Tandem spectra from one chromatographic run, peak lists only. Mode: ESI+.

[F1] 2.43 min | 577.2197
349.1414; 100
350.1437; 24
346.2446; 13
345.2393; 10
243.1720; 5
251.0700; 4
125.0598; 4
321.1429; 3
351.1466; 3
244.1775; 2
347.2447; 2

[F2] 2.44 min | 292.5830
251.0687; 100
252.0726; 13
269.0800; 13
175.0378; 3
277.0770; 2
253.0734; 2
281.0748; 2
203.0622; 2

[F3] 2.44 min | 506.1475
281.0780; 100
251.0673; 41
259.0974; 37
282.0797; 15
229.0871; 13
299.0916; 10
260.0995; 9
269.0767; 7
401.1155; 4
265.0836; 4
252.0779; 3
245.1217; 3
386.1074; 2
280.1266; 2
251.0288; 2

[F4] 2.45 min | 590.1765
349.1412; 100
265.0832; 49
345.2377; 49
243.1711; 33
371.1053; 31
125.0564; 20
350.1471; 15
346.2426; 15
477.1427; 15
476.1432; 14
285.0471; 13
229.0884; 12
372.1069; 11
365.1136; 10
331.2211; 9
266.0692; 9
361.2317; 8
362.0803; 7
131.8542; 7
213.0521; 7
244.1795; 7
248.0561; 7
328.1508; 6
347.0838; 6
271.0142; 5
159.1230; 5
337.1166; 5
380.1133; 5

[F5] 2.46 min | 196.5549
161.0356; 100
170.0396; 51
193.0565; 47
152.0306; 42
143.0266; 34
179.0464; 33
182.0506; 18
134.0200; 17
155.0810; 12
128.0572; 9
172.1497; 8
174.0378; 8
185.0552; 8
135.0445; 7
106.0284; 6
157.0616; 6
149.0328; 6
154.0288; 6
183.0853; 6
107.0121; 6
129.9958; 6
89.9642; 5
129.8703; 5
152.1437; 5
113.9371; 5
148.0449; 5
150.0110; 5
162.0409; 4

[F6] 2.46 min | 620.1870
506.1489; 100
361.2328; 70
540.0084; 66
571.1343; 58
229.0916; 52
491.1446; 51
386.1028; 49
401.0881; 48
434.8899; 48
558.0298; 47
365.1124; 44
392.2572; 44
362.0983; 40
220.0293; 39
307.1296; 39
597.1341; 38
332.0116; 37
389.1500; 37
167.0357; 36
237.1142; 36
282.0147; 36
168.9712; 35
305.0804; 34
267.0926; 33
314.1031; 33
315.0652; 33
371.1057; 33
485.1640; 33

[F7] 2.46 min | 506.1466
281.0785; 100
251.0686; 55
259.0964; 34
282.0828; 17
299.0896; 15
229.0849; 11
269.0786; 10
260.1012; 7
265.0835; 6
252.0742; 3
401.1151; 3

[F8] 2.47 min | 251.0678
251.0694; 100
249.1116; 4
171.0431; 3
195.0664; 3
234.9687; 3
211.0536; 3
166.0805; 2
206.0367; 2
134.9739; 2
91.0894; 2
98.9714; 2
177.0748; 2
233.1333; 1

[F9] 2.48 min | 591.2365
349.1423; 100
350.1455; 31
265.0858; 23
345.2407; 20
346.2497; 18
476.1397; 17
243.1702; 13
371.1073; 13
229.0853; 13
266.0674; 10
267.1011; 8
281.0774; 7
362.0838; 6
372.1103; 6
230.0889; 6
267.0376; 5
350.2000; 5
267.1620; 5
367.1403; 5
183.0884; 4
321.0705; 4
336.9904; 4
337.1093; 4
257.0570; 4
289.0058; 4
367.2157; 4
468.1544; 4
141.0269; 4

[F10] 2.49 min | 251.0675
251.0682; 100
195.0629; 10
168.0775; 3
239.1030; 2
163.1508; 2
100.1126; 2
204.1380; 2
120.0429; 2
195.0384; 2
229.9586; 1
108.9874; 1

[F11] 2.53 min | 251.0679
251.0692; 100
99.0677; 4
156.1512; 4
221.0690; 3
223.1094; 3
119.0847; 2
204.1390; 2
229.0467; 2
195.0593; 2

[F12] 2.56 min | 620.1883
229.0877; 100
259.0966; 88
506.1652; 80
393.2986; 52
491.1553; 49
377.0335; 44
285.0440; 43
411.1158; 36
401.1060; 36
253.0702; 32
366.0916; 32
410.0929; 32
402.0951; 31
402.1259; 29
90.9770; 28
152.0272; 28
392.1075; 28
173.1004; 28
477.9782; 27
243.0605; 26
291.1575; 26
316.0569; 26
293.1049; 25
395.2177; 25
217.0765; 24
299.0613; 24
81.0300; 24
266.9946; 24

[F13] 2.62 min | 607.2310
349.1416; 100
350.1459; 27
345.2400; 14
346.2445; 14
281.0774; 7
81.0301; 4
386.1067; 4
243.1747; 4
491.1400; 4
347.2477; 3
125.0573; 2
244.1751; 2
259.0984; 2
282.0800; 2

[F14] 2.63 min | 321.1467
281.0792; 100
282.0808; 20
299.0887; 17
305.0803; 8
259.0951; 8
215.0625; 5
300.0833; 5
90.9754; 4
287.0756; 4
199.1729; 4
266.0558; 4
259.1630; 4
253.0297; 4
280.7830; 3
175.0438; 3
227.0759; 3
270.0326; 3
93.0638; 3
203.0268; 3
235.0520; 3
196.0502; 3
215.0417; 3
258.0789; 3
102.9782; 3
179.0974; 3
290.0657; 3
95.0832; 3
319.1478; 3

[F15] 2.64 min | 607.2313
349.1416; 100
350.1444; 18
346.2432; 12
345.2397; 8
281.0763; 8
243.1727; 5
491.1443; 4
282.0838; 4
81.0313; 4
386.1132; 2
244.1743; 2
267.0319; 2
491.6509; 2
290.0800; 2
229.0879; 2
275.0711; 2

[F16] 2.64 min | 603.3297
349.1410; 100
345.2395; 67
125.0575; 28
243.1698; 25
281.0772; 20
346.2427; 19
81.0314; 18
350.1441; 15
327.1597; 7
259.0989; 6
299.0900; 5
213.0548; 5
285.1128; 5
386.1155; 4
361.0645; 4
266.0714; 4
244.1758; 4
241.0887; 3
143.0655; 3
347.2575; 3
491.1408; 3
183.0989; 3
343.2209; 3
367.1536; 3
93.0710; 3
81.0713; 3
387.1095; 3
349.0525; 3

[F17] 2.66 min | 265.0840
265.0857; 100
211.1676; 11
233.0996; 9
256.9622; 8
131.0470; 7
200.0571; 7
263.0875; 7
263.1945; 7
141.0285; 7
173.0240; 7
241.9481; 7
132.0590; 6
223.0780; 6
137.9644; 6
173.1349; 6
194.2291; 6
137.0977; 6
121.1032; 6
91.0534; 5
134.0618; 5
161.0401; 5
218.0652; 5
195.0541; 5
229.0842; 5
245.0729; 5
248.9420; 5
97.1019; 4
182.0440; 4

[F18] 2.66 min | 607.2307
349.1407; 100
350.1441; 19
346.2430; 10
345.2403; 8
81.0304; 6
281.0814; 5
386.1099; 4
491.1423; 4
125.0571; 4
243.1702; 2
351.1428; 2
290.0764; 2

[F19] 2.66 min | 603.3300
349.1422; 100
345.2399; 63
243.1738; 22
81.0316; 17
125.0568; 15
346.2461; 14
350.1424; 11
281.0805; 11
244.1758; 8
327.1624; 8
386.1053; 5
229.0865; 4
491.1391; 3
183.0963; 3
263.0655; 3
271.0979; 3
299.0837; 3
387.1110; 3
280.1320; 3
259.0949; 2
163.1494; 2
349.0648; 2
371.0994; 2
492.1579; 2
213.0527; 2
361.0587; 2
272.0662; 2
451.2278; 2

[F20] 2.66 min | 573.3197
349.1414; 100
345.2400; 82
243.1700; 34
81.0298; 22
346.2410; 18
125.0567; 12
327.1607; 11
350.1458; 10
379.0750; 9
379.2235; 5
163.1516; 5
183.0938; 5
251.0744; 4
107.0857; 4
367.1538; 4
328.1584; 4
253.1321; 4
143.0672; 4
343.2264; 3
81.0713; 3
526.4922; 3
244.1794; 3
197.8654; 2
119.0850; 2
294.0149; 2
90.9756; 2
242.1215; 2
313.1426; 2

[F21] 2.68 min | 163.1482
163.1463; 100
107.0871; 47
161.0357; 29
152.0285; 17
79.0530; 15
117.0561; 15
95.0891; 11
81.0656; 10
121.1026; 10
108.0898; 9
77.0399; 7
123.0417; 7
131.0065; 7
143.0065; 7
143.0365; 6
145.1020; 6
134.1030; 5
139.0416; 5
107.0517; 5

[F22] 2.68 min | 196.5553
161.0357; 100
170.0419; 95
152.0319; 50
193.0579; 46
143.0281; 33
179.0451; 28
134.0213; 25
182.0524; 22
89.9639; 21
185.0494; 20
157.0618; 17
153.0336; 15
155.0887; 14
139.0525; 11
175.0382; 11
170.1177; 10
184.0680; 10
113.9597; 8
176.0384; 8
183.0528; 8
130.0672; 7
169.0571; 7
105.0685; 7
115.9998; 7
191.0566; 7
131.0056; 7
170.1342; 7
194.1213; 7

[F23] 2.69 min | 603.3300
349.1418; 100
345.2410; 71
243.1711; 26
346.2461; 20
81.0316; 19
350.1448; 14
281.0787; 10
125.0578; 10
244.1777; 9
491.1413; 9
327.1609; 7
163.1470; 5
386.1117; 4
343.2201; 4
395.1206; 3
183.0962; 3
272.0685; 3
280.1286; 3
261.1848; 3
203.1831; 2

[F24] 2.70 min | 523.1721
265.0830; 100
281.0777; 61
267.0981; 38
266.0877; 23
268.1005; 11
371.1031; 10
405.1180; 10
229.0852; 7
299.0826; 7
297.0544; 6
416.1200; 6
282.0797; 5
303.0504; 5
521.1390; 4
229.0564; 4
387.1211; 4
491.1335; 3
451.5011; 3
296.0784; 3
300.0545; 3
389.7049; 3
395.1106; 3
410.1298; 3
254.0473; 3
259.0972; 3
285.0879; 3
315.0896; 3
369.0991; 3

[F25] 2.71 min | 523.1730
265.0840; 100
281.0779; 27
267.0973; 20
266.0900; 14
282.0818; 9
521.1447; 7
268.1006; 6
260.0978; 6
315.1056; 5
175.0410; 5
371.1115; 5
361.2678; 5
367.1617; 4
380.1044; 4
229.0852; 4
141.0235; 4
281.0397; 3
303.0634; 3
498.4758; 3
299.0858; 3
179.0699; 3
416.1276; 3
133.0991; 3
283.0839; 3
81.0669; 3
272.0749; 3
177.0231; 3
253.1390; 3

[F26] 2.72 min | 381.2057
313.1454; 100
257.0743; 53
371.0998; 31
217.0480; 21
266.0698; 21
271.0976; 20
303.0472; 19
173.0643; 15
381.2003; 13
274.0789; 11
185.0634; 11
243.0979; 11
372.1046; 11
187.0378; 10
251.0670; 10
379.0709; 10
90.9741; 10
201.0508; 9
258.0826; 9
229.0536; 9
213.0489; 9
267.0392; 8
264.9533; 8
261.1103; 8
175.0378; 8
223.0718; 8
243.0621; 8
89.0624; 7

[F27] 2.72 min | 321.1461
281.0800; 100
299.0913; 16
282.0835; 15
259.0981; 7
290.0805; 5
163.1451; 5
229.0495; 4
189.0570; 3
168.0936; 3
300.0994; 3
287.0747; 3
181.0341; 2
198.0694; 2
218.1610; 2
293.0792; 2
93.0707; 2
277.9566; 2
135.0797; 2
143.0814; 2
321.1458; 2
251.0740; 2
303.1304; 2
90.9763; 2
226.9994; 2
247.0581; 2
300.0599; 2
305.1392; 2

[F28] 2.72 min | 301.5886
290.0776; 100
281.0756; 86
175.0376; 45
259.0978; 27
272.0630; 26
171.0781; 23
261.0711; 22
135.0791; 21
176.0391; 21
229.0482; 20
231.1017; 17
213.0563; 17
229.0902; 16
265.2640; 16
227.0772; 15
245.0692; 14
218.1974; 14
263.0173; 13
273.0991; 13
299.0955; 13
189.0506; 13
203.1823; 13
207.0061; 12
217.9687; 12
107.0849; 10
149.0633; 10
197.0596; 10
263.0587; 10

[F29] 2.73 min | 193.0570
161.0353; 100
170.0415; 90
193.0552; 43
143.0281; 38
134.0209; 36
179.0459; 27
84.9610; 26
135.0462; 23
128.0607; 21
190.9877; 18
164.0443; 18
129.0193; 17
184.0525; 17
123.9421; 16
137.8926; 15
151.0078; 15
185.8873; 14
185.0970; 14
128.9475; 14
152.0298; 14
106.0261; 13
189.0218; 13
169.0603; 12
136.0837; 12
108.0765; 11
157.0849; 10
168.0485; 9
108.9581; 8

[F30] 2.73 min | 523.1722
265.0852; 100
281.0788; 51
267.1014; 23
411.1377; 20
299.0894; 13
266.0872; 10
282.0837; 9
371.1053; 7
245.1157; 5
283.0865; 4
259.0926; 4
392.1254; 4
315.1104; 4
292.0705; 4
268.1036; 4
280.1299; 4
521.1498; 4
262.0994; 3
225.0897; 3
375.2793; 3
260.0987; 3
267.0578; 3
275.0751; 3
296.0863; 3
498.4898; 3
221.1918; 3
432.6688; 3
229.9267; 3

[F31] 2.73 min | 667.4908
345.2422; 100
349.1458; 60
243.1720; 39
346.2404; 21
81.0312; 15
401.1125; 13
343.2249; 11
125.0549; 8
430.1213; 7
259.0977; 6
315.1131; 6
386.1018; 6
119.0862; 6
183.0976; 5
244.1773; 5
198.0259; 5
163.1478; 5
283.0683; 5
322.1165; 5
261.1828; 4
387.1063; 4
393.1171; 4
451.1478; 4
227.0638; 4
431.1826; 4
315.0869; 4
411.1267; 4
244.1102; 4

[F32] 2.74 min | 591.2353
349.1406; 100
345.2409; 31
350.1472; 31
476.1424; 26
229.0852; 23
371.1081; 20
275.0689; 19
265.0804; 18
81.0306; 17
380.1094; 16
346.2545; 14
125.0569; 11
243.1679; 10
267.1111; 10
244.1761; 8
269.2076; 7
363.2546; 7
269.1377; 7
346.2235; 7
367.1513; 7
336.9903; 7
339.0339; 7
266.0644; 7
366.2804; 7
460.1635; 7
171.0372; 7
243.0604; 6
335.1278; 6

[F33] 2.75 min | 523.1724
265.0832; 100
281.0803; 54
267.0994; 39
299.0911; 16
266.0879; 13
259.0988; 6
416.1021; 6
268.0960; 5
411.1365; 5
293.1334; 4
264.1020; 4
229.0484; 4
321.0237; 4
412.1366; 3
163.1480; 3
410.1223; 3
373.1311; 3
285.1062; 3
227.0723; 3
209.0655; 3
283.0846; 3
245.1107; 3
265.0281; 3
387.1154; 3
491.1386; 3
372.3244; 3
481.1421; 3
242.0941; 2

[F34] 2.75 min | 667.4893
345.2430; 100
349.1413; 71
243.1729; 31
346.2433; 19
125.0569; 17
259.0967; 11
81.0308; 10
441.1454; 9
417.1263; 9
343.2318; 9
350.1451; 7
163.1471; 6
402.1101; 6
426.1464; 6
401.1054; 5
203.1783; 5
315.0555; 5
81.0708; 5
423.0563; 5
418.1351; 5
438.1379; 4
244.1741; 4
435.1298; 4
147.1149; 4
506.1215; 4
159.0327; 4
183.1051; 4
237.1920; 4

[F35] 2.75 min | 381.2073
313.1431; 100
371.1047; 41
257.0789; 32
275.0765; 17
314.1429; 17
215.0343; 15
229.0856; 15
266.0688; 14
271.0956; 11
248.0660; 11
229.0503; 8
271.0727; 7
381.2066; 7
280.9964; 7
303.0601; 6
173.9844; 6
313.0588; 6
371.3401; 6
245.0822; 6
305.0306; 5
369.1293; 5
295.2111; 5
379.1613; 5
266.2582; 5
168.0580; 5
228.0810; 5
362.0975; 5
343.0388; 5

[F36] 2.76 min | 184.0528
170.0402; 100
161.0357; 88
182.0474; 61
143.0258; 45
169.0445; 42
141.9657; 41
159.9779; 37
113.9628; 36
152.0325; 35
142.0347; 32
97.9674; 31
140.0466; 27
131.9735; 26
160.9832; 24
155.0873; 23
139.0445; 21
130.9577; 20
172.0465; 20
182.0751; 20
108.9553; 19
120.0588; 19
184.0502; 19
178.0538; 18
98.9722; 18
129.9532; 18
147.0371; 17
157.9653; 16
167.0750; 15

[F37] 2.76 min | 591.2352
349.1416; 100
371.1031; 30
345.2397; 27
350.1455; 27
476.1370; 21
265.0779; 19
266.0698; 18
361.2271; 13
267.1186; 12
229.0805; 11
346.2481; 10
243.1738; 9
337.1087; 9
259.1010; 8
267.0713; 8
362.2295; 7
314.1222; 7
252.1128; 6
337.0334; 6
365.1173; 6
163.1493; 6
299.1120; 6
327.1645; 6
331.2323; 5
377.0264; 5
203.1744; 5
477.1495; 5
287.0438; 5

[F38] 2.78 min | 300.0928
175.0381; 100
231.0992; 32
189.0515; 20
232.1030; 19
159.0431; 17
265.0680; 17
182.0652; 15
99.0404; 14
187.0360; 14
278.0815; 14
241.1511; 13
159.0852; 12
163.1484; 12
229.0934; 12
212.0825; 11
248.0633; 11
269.1389; 11
257.0659; 10
277.0774; 10
291.0676; 10
262.0424; 10
289.0849; 10
98.9767; 9
143.0836; 9
258.2482; 9
137.1120; 9
189.0112; 9
199.1693; 9

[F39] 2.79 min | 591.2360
349.1420; 100
345.2350; 22
350.1466; 21
371.1046; 18
265.0867; 15
266.0661; 14
267.1222; 11
81.0307; 10
346.2400; 10
125.0571; 9
331.2199; 9
229.0878; 8
485.1425; 7
335.1373; 7
359.1008; 6
476.1370; 6
344.1003; 6
303.0525; 6
339.0846; 6
351.1028; 5
364.1108; 5
423.0596; 5
311.1543; 5
417.1335; 5
477.1455; 5
259.0945; 5
378.9678; 5
226.9936; 5

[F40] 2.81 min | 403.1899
371.1010; 100
403.1858; 50
229.0879; 41
335.1233; 40
334.1227; 36
80.9493; 28
301.0177; 25
257.0638; 25
386.1045; 25
314.9839; 18
385.0862; 18
133.0630; 15
396.2136; 15
328.1583; 15
230.0927; 15
248.0628; 15
336.1167; 14
258.0631; 13
233.9918; 12
243.0716; 12
174.0847; 12
176.0965; 12
177.0031; 12
295.1531; 12
333.0646; 12
213.0187; 11
285.0374; 11
303.0522; 11

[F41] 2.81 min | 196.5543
161.0350; 100
170.0411; 95
152.0309; 56
179.0477; 34
193.0564; 34
143.0239; 25
182.0499; 17
134.0170; 9
128.0608; 9
89.9629; 8
185.0364; 6
179.0793; 6
153.0167; 6
129.0664; 5
142.0441; 5
140.0688; 5
154.0780; 5
194.0526; 5
152.0639; 5
153.0354; 5
171.0480; 5
165.0739; 4
142.9958; 4
156.0408; 4
162.0391; 4
156.0845; 4
106.0230; 4
151.0781; 4

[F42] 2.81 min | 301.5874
290.0806; 100
259.0966; 36
181.1268; 33
229.0841; 26
175.0344; 22
264.1048; 18
281.0769; 17
135.0787; 15
291.0563; 14
165.0757; 13
241.1483; 13
269.0674; 13
217.0154; 12
81.0695; 12
185.0509; 12
281.0439; 12
107.0838; 12
207.0638; 11
217.8486; 11
272.0710; 11
243.0346; 11
259.0573; 11
282.0092; 11
113.0625; 11
164.1805; 11
241.1218; 11
90.9789; 10
183.1454; 10

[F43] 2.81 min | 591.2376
349.1408; 100
350.1432; 47
345.2401; 40
265.0832; 32
476.1346; 30
266.0669; 26
371.1040; 20
243.1742; 19
331.2259; 18
346.2484; 15
380.1012; 13
477.1414; 13
327.1650; 12
257.0719; 11
362.0975; 10
423.1978; 10
275.0713; 10
119.0830; 9
361.2166; 9
229.0843; 8
240.0431; 7
331.0486; 7
378.1884; 7
244.1753; 6
248.0484; 6
365.1086; 6
385.0836; 6
285.0459; 6

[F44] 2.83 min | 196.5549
161.0363; 100
170.0412; 93
152.0301; 54
193.0576; 43
143.0242; 34
134.0201; 25
182.0487; 12
155.0847; 12
184.0535; 12
173.0454; 8
165.0697; 7
101.8573; 7
145.0540; 7
128.0645; 7
179.0476; 7
135.0278; 6
185.0596; 6
161.1997; 6
167.0869; 6
112.0256; 6
151.0739; 6
110.9972; 5
165.0232; 5
121.1017; 5
158.0315; 4
115.0502; 4
150.0132; 4
174.0354; 4

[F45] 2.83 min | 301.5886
290.0787; 100
181.1205; 28
175.0368; 21
266.0551; 19
289.0594; 19
215.0464; 18
181.0619; 17
259.0958; 17
195.0992; 16
201.0569; 15
281.0826; 15
246.9718; 15
263.0635; 14
215.0725; 14
217.9857; 12
188.9408; 12
197.0311; 12
176.0445; 12
210.0076; 12
233.0380; 12
121.0655; 11
233.0991; 11
283.0609; 11
241.1416; 10
279.0385; 10
187.0065; 10
244.1106; 10
219.0566; 9

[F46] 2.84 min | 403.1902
403.1878; 100
335.1196; 64
334.1181; 36
187.0745; 34
371.1028; 33
345.2421; 25
252.7212; 25
384.0759; 23
318.9820; 22
327.0712; 20
401.1316; 20
257.0643; 19
304.9703; 19
358.9337; 19
228.0713; 18
264.0569; 18
385.1083; 18
290.0817; 18
81.0352; 17
174.9720; 17
237.0439; 17
337.1034; 17
155.0968; 17
159.0439; 17
343.0578; 17
350.0709; 17
361.0595; 17
266.9101; 16

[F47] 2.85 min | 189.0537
176.0414; 100
158.0309; 87
75.9479; 69
161.0622; 69
141.9600; 62
156.0218; 52
104.0589; 50
109.1030; 50
171.1014; 46
185.0474; 46
175.0396; 42
174.0491; 23

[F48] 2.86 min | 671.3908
349.1415; 100
345.2416; 44
346.2405; 20
350.1443; 16
125.0574; 12
81.0315; 11
243.1727; 9
297.0425; 4
244.1763; 3
344.2285; 3
435.1327; 3
347.2473; 3
183.0986; 3
229.0880; 3
203.1778; 2
401.1187; 2
387.1076; 2
163.1463; 2
429.1220; 2
441.6500; 2
367.1507; 2
351.1534; 2
430.1349; 2
297.0892; 2

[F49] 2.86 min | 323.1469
281.0778; 100
282.0805; 34
290.0775; 16
241.0494; 16
299.0881; 16
323.1427; 15
271.0970; 15
239.0694; 14
255.0629; 10
227.0711; 9
253.0865; 9
259.1023; 9
183.0831; 6
300.0918; 6
213.0513; 6
168.0572; 6
285.1089; 6
243.0666; 5
263.0663; 5
283.0893; 5
285.0428; 5
189.0526; 4
217.0562; 4
155.0835; 4
297.1078; 4
197.0995; 4
281.1989; 3
299.0134; 3

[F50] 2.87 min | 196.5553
161.0354; 100
170.0402; 65
152.0320; 32
182.0511; 25
179.0460; 22
143.0249; 17
193.0579; 12
191.0556; 9
89.9611; 9
106.0252; 7
129.0282; 7
128.0625; 6
134.0183; 6
154.0739; 5
185.0574; 5
154.9695; 5
169.9161; 5
193.8486; 5
167.0829; 5
138.0309; 5
173.9855; 4
174.0445; 4
115.0273; 4
146.0086; 4
183.0553; 4
193.1263; 4
128.9478; 4
119.0212; 4

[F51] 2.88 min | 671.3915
349.1410; 100
345.2403; 47
350.1417; 21
346.2461; 14
243.1702; 11
81.0294; 7
330.1078; 4
347.2470; 4
321.0975; 3
429.1347; 3
259.0981; 3
351.1458; 3
119.0842; 3
405.1301; 3
244.1751; 3
125.0592; 3
281.0757; 3
327.1613; 2
426.1466; 2
441.1506; 2
107.0869; 2
343.2180; 2
348.9991; 2
417.1263; 2

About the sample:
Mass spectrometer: maXis 4G
Sample: run type: blank; method: maXis 4G LC-MS
Title: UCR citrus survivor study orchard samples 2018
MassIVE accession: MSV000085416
